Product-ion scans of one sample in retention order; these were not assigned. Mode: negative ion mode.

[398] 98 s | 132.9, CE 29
{114.8,4.63; 132.8,100.00}

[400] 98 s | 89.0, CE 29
{88.0,13.29; 88.9,100.00}

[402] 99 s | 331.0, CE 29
{124.7,14.11; 136.8,2.88; 149.9,3.67; 150.9,2.69; 166.9,12.36; 167.8,56.20; 168.9,30.57; 181.0,4.23; 192.9,2.34; 210.9,6.48; 223.0,3.96; 287.1,4.73; 313.0,100.00; 314.1,11.22}

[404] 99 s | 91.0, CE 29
{60.0,0.12; 90.6,100.00}

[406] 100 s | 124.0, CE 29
{61.8,100.00; 79.6,79.00; 103.9,2.07; 104.9,6.39; 123.8,15.58}

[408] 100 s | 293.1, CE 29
{88.7,3.17; 100.9,5.36; 112.8,7.78; 118.8,4.51; 130.9,100.00; 131.9,3.75; 161.0,3.06; 172.9,8.59; 184.9,2.63; 203.0,2.76; 249.1,2.63; 278.8,2.23}

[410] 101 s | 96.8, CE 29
{52.8,2.88; 96.7,100.00}

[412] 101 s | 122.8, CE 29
{59.8,3.45; 77.9,9.64; 80.0,1.05; 80.9,1.14; 92.8,4.03; 93.9,5.11; 103.9,3.33; 104.7,10.03; 105.9,0.53; 122.9,100.00}

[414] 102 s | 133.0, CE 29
{114.8,4.59; 132.9,100.00}

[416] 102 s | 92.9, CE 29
{71.9,0.20; 92.8,100.00}

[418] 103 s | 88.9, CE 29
{58.9,0.10; 74.8,1.04; 88.7,100.00}

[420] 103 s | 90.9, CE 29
{59.1,0.04; 75.9,0.21; 88.9,0.77; 90.8,100.00}

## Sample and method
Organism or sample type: Nicotiana tabacum
Material: leaf
Strain: White Burley
Method: LC-MS negative ion mode, Thermo LTQ
Title: M-CMV infected Nicotiana tabacum
Accession: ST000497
